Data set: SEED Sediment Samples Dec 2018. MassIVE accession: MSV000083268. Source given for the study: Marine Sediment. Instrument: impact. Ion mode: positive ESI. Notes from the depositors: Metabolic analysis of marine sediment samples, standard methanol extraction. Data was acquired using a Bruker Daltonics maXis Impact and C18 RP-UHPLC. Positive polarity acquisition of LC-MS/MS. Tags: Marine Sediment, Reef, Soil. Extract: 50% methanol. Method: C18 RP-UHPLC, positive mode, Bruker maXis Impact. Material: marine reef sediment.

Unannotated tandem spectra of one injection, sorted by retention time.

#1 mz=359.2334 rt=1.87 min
202.1045 8
237.1416 14
246.1494 100
247.1488 9
249.1617 12
265.1222 34
283.1339 18
301.1441 27
311.1268 12
329.1408 9

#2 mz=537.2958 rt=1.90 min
249.1584 8
250.1633 4
265.1234 28
283.1313 14
284.1307 3
301.1443 23
302.1455 5
311.1288 100
312.1328 15
313.1394 3
329.1378 44
330.1402 6
491.2853 18
492.2953 5

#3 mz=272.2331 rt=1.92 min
83.0839 3
100.1122 100
101.1136 4
209.1642 37
210.1673 4
227.1768 55
228.1750 3

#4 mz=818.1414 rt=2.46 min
139.0722 6
195.1016 5
197.1148 100
198.1192 15
644.0048 34
645.0303 5

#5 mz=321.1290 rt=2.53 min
145.0166 13
163.0281 7
181.0428 5
189.0440 9
207.0540 6
233.0739 6
261.1317 41
262.1362 6
281.0473 9
319.1353 100

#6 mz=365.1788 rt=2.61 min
140.0687 7
347.1686 100
348.1717 18
365.1774 78

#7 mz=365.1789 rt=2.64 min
188.9185 3
206.9360 3
321.1294 3
347.1686 100
348.1672 16
365.1785 45

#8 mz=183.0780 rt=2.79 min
91.0238 7
95.0253 8
98.9762 7
100.9912 89
104.0306 8
112.9909 10
113.0370 13
117.0389 11
119.0021 36
124.9919 11
126.0446 22
137.0141 8
139.0523 28
143.0012 15
145.0170 100
161.0637 23
163.0279 61
181.0385 15

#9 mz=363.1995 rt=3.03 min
361.1840 100
363.1994 82

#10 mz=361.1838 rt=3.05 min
361.1841 100

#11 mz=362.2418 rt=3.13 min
89.0603 1
362.2417 100

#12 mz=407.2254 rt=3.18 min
405.2097 41
407.2257 100

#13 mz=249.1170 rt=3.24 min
100.9915 33
124.9913 10
126.0435 12
139.0515 36
145.0172 100
148.0566 14
152.0573 11
161.0642 49
163.0285 46
181.0386 18
183.0772 32
189.0431 95
205.0908 32
207.0540 56
215.0606 9
227.1035 37
233.0693 85
249.1174 27

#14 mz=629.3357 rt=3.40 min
233.0711 3
251.0773 3
277.0960 7
321.1237 3
347.1397 3
391.1660 3
541.2514 7
569.3142 63
570.3160 16
571.3188 6
585.2795 100
586.2813 24
587.2877 4
611.3259 4
629.3337 25

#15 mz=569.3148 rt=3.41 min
293.1436 2
569.3157 100

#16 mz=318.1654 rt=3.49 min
100.9914 15
145.0174 58
161.0648 18
163.0277 37
174.0720 16
189.0435 65
190.0473 24
207.0545 71
233.0703 91
234.0732 40
251.0809 22
252.0834 14
260.0885 15
277.0957 41
278.1006 25
294.1451 16
315.6595 100
316.1593 28

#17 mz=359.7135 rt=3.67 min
89.0599 100
133.0851 70
161.0643 22
163.0282 22
177.1137 35
183.0765 27
189.0429 71
196.0851 25
207.0557 39
218.0981 44
233.0680 85
249.1177 20
251.0786 46
277.0977 55
315.1545 26
321.1190 35
337.1718 56
337.6762 20

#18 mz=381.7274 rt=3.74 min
89.0599 70
123.1192 11
133.0852 100
144.0778 9
145.0155 11
160.0543 9
177.1118 39
189.0428 13
196.0856 21
218.0986 18
233.0687 16
240.1159 10
249.1126 9
251.0819 31
277.0938 23
321.1221 17
359.1842 14
365.1483 9

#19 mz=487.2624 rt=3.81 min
89.0600 8
133.0864 6
177.1114 3
217.1060 3
233.0688 2
261.1331 3
305.1558 4
349.1847 6
361.1833 4
393.2093 7
405.2081 5
437.2355 8
449.2370 6
481.2608 6
484.2546 18
484.7552 10
485.2547 4
487.2612 100

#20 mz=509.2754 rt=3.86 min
89.0597 7
133.0866 6
261.1322 2
305.1575 3
349.1830 5
361.1839 3
393.2100 6
405.2110 3
437.2375 7
449.2348 4
481.2655 7
482.2659 2
493.2635 5
494.2656 2
506.2664 13
506.7681 7
507.2686 4
509.2756 100

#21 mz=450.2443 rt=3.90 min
89.0606 10
133.0862 10
144.0771 4
177.1121 7
196.0867 1
218.0982 1
221.1389 1
233.0703 2
240.1111 1
262.1248 1
277.0974 2
375.1994 1
425.2203 1
435.2165 1
447.2363 8
447.7373 4
448.2393 2
450.2437 100

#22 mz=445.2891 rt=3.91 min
87.0430 10
89.0597 100
102.0677 14
124.0807 7
133.0851 87
134.0868 6
144.0788 27
177.1126 48
196.0822 9
215.0558 6
218.0992 10
221.1402 12
233.0720 6
240.1115 18
251.0816 12
277.0989 19
283.1760 7
425.2242 7

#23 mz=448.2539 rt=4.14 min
89.0596 100
133.0865 91
177.1109 49
189.0432 21
233.0696 52
251.0807 25
277.0952 48
305.1580 27
349.1842 33
361.1842 44
393.2091 46
405.2109 43
437.2365 65

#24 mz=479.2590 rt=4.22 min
89.0605 28
133.0858 37
144.0784 7
177.1122 19
233.0726 10
277.0956 7
305.1561 7
349.1846 11
361.1841 7
393.2098 10
405.2118 11
437.2354 20
449.2356 17
477.2509 36
479.2575 100

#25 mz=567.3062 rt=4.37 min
89.0589 15
133.0850 17
144.0761 6
177.1106 11
393.2045 3
437.2334 4
449.2361 3
481.2561 5
493.2559 3
525.2850 7
526.2856 3
537.2802 3
565.3002 19
565.6338 12
567.3058 100

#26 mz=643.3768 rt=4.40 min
87.0427 14
89.0592 59
90.0628 6
101.0590 13
102.0654 5
124.0791 10
131.0692 7
133.0848 100
134.0879 7
145.0834 13
175.0947 7
177.1105 31
178.1152 5
525.2819 7
569.3115 8
596.6543 5
596.9971 6
613.3348 6

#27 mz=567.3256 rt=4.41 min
73.0288 4
89.0592 21
101.0589 5
102.0670 3
133.0847 29
144.0778 3
145.0844 3
177.1142 11
349.1830 5
393.2080 4
437.2359 5
449.2272 3
481.2559 5
493.2566 4
524.8530 3
525.2888 6
564.3030 100
565.3054 34

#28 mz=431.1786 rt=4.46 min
124.9373 16
185.1152 4
186.1187 1
287.0635 13
288.0673 1
431.1783 100

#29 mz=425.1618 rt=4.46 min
136.9313 4
162.9475 2
171.0991 11
198.9666 2
217.0616 7
219.0901 3
242.9935 2
275.1019 4
281.0474 19
287.0156 2
293.1114 3
299.0562 20
317.0653 3
325.0721 10
326.0775 3
343.0801 3
423.2101 4
425.1605 100

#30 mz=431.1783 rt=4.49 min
124.9381 14
185.1155 8
201.1113 4
287.0631 14
288.0644 2
415.2260 2
431.1786 100

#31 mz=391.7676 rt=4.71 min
137.1299 27
149.0250 21
229.1454 59
389.1792 100
390.1815 25

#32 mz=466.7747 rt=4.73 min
97.1019 25
125.0948 12
133.0873 11
169.1234 10
177.1150 11
185.1161 12
197.1170 12
215.1273 100
216.1299 12
251.1356 11
259.1561 14
317.1783 14
317.6862 12
361.2060 14
383.2107 10
393.2051 14
449.2594 16
449.7495 14

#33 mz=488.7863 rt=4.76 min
80.9498 9
89.0605 9
97.1009 15
125.0948 12
133.0848 11
197.1186 10
199.1339 7
215.1285 100
216.1308 18
259.1221 8
383.2245 11

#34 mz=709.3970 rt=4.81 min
137.1317 5
148.0417 3
149.0224 5
284.1646 3
302.1725 4
449.2098 5
450.2083 4
467.2196 21
468.2164 6
489.1997 48
490.2039 19
491.2043 4
507.2051 6
533.1622 3
534.1734 3
706.4252 4
707.3920 4
709.3976 100

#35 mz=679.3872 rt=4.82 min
89.0608 2
121.0748 1
133.0881 2
149.0206 1
199.1324 8
200.1366 3
215.1289 8
216.1281 1
259.1549 1
303.1767 1
489.2044 3
545.1557 1
676.3841 2
677.3684 1
679.3871 100

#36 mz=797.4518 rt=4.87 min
133.0871 1
229.1458 1
261.1181 1
794.4907 1
795.4426 3
797.4500 100

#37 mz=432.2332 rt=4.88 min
139.1125 24
229.1428 18
233.0732 38
432.2350 100

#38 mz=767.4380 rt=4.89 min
109.1017 1
133.0831 3
160.0815 1
199.1331 14
200.1341 1
215.1286 8
303.1812 2
347.2044 1
764.4355 2
765.4305 1
767.4391 100

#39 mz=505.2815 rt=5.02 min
87.0440 4
166.0913 4
177.1129 4
199.1328 57
200.1349 10
481.2584 4
503.2139 8
505.2800 100

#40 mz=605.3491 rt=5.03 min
133.0839 2
213.1493 13
381.2242 2
602.3730 24
603.3411 4
603.3853 6
605.3510 100

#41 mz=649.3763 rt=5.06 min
133.0832 2
137.1333 3
213.1486 8
258.1832 3
287.2137 4
331.2047 3
646.3752 2
647.3684 3
647.4240 17
649.3771 100

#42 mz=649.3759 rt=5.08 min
89.0590 2
133.0851 2
199.1368 2
213.1492 14
646.8725 2
647.3702 4
647.4167 5
649.3777 100

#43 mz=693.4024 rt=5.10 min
213.1473 10
214.1492 1
690.3995 2
691.3851 4
693.4030 100

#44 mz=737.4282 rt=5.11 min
133.0898 2
199.1347 2
213.1482 8
734.4296 3
735.4305 4
737.4294 100

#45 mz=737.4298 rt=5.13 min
133.0864 2
197.1550 1
199.1316 4
213.1478 11
214.1488 2
215.1546 1
351.2048 3
413.1734 5
431.1807 2
734.4307 2
735.4130 3
737.4291 100

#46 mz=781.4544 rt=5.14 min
89.0599 1
133.0849 1
199.1334 2
213.1487 6
214.1548 1
351.1955 2
778.4520 1
779.4429 3
781.4565 100

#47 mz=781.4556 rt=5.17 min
213.1488 23
445.2158 3
467.1951 11
577.0874 3
779.4633 3
781.4553 100

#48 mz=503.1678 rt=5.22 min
90.9761 10
157.1221 45
445.2138 39
467.1932 100
468.1909 28
485.1982 18
497.2047 12
501.2564 9

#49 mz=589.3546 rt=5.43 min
89.0605 7
133.0848 10
134.0842 4
205.0998 13
225.1794 4
300.9124 4
359.2086 4
586.8382 6
587.3317 7
589.3554 100

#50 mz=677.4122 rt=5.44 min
674.3770 4
675.3948 100
677.4061 47

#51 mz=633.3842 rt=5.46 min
89.0607 3
113.0970 3
133.0887 3
177.1135 4
205.0967 8
320.8628 3
631.3475 3
633.3821 100

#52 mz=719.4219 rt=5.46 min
225.1870 4
241.1789 10
716.4152 6
716.9230 3
717.3663 3
717.4156 3
719.4151 100

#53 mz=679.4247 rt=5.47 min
177.1136 4
205.0986 23
207.0987 6
239.1659 10
321.2393 5
677.4083 100
677.8607 4
679.4211 20

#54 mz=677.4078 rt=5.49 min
133.0878 3
134.0872 2
205.1001 7
244.1526 6
677.4076 100

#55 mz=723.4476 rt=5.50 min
84.9276 6
133.0856 6
140.0684 6
205.1016 13
321.2452 14
721.4310 100
721.8935 15
723.4374 17

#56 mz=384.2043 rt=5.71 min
95.0852 3
101.0596 3
133.0291 3
137.1320 5
148.0390 4
149.0238 29
150.0264 3
166.0496 7
175.0159 100
176.0182 3
193.0268 5
227.0460 6
231.0779 9
275.0684 14
284.1655 13
285.1676 3
331.1310 54
332.1353 4

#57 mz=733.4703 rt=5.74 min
323.2579 20
324.2690 4
730.4402 12
731.4493 19
731.9189 2
733.4697 100

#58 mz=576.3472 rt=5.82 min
89.0605 5
95.0898 6
107.0865 7
133.0867 6
166.0866 6
279.2289 6
323.2594 42
324.2612 9
376.2014 5
551.1711 5
574.3371 22
574.8323 8
576.3456 100

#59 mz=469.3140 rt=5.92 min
171.0640 3
173.0780 3
185.1521 1
215.0894 10
217.1051 5
259.1153 54
260.1178 4
261.1299 8
321.2342 1
363.2513 1
365.2657 1
467.2979 10
469.3126 100

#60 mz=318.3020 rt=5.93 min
88.0744 12
118.0871 7
122.0795 5
270.2801 100
271.2824 15
300.2902 5
318.2997 45
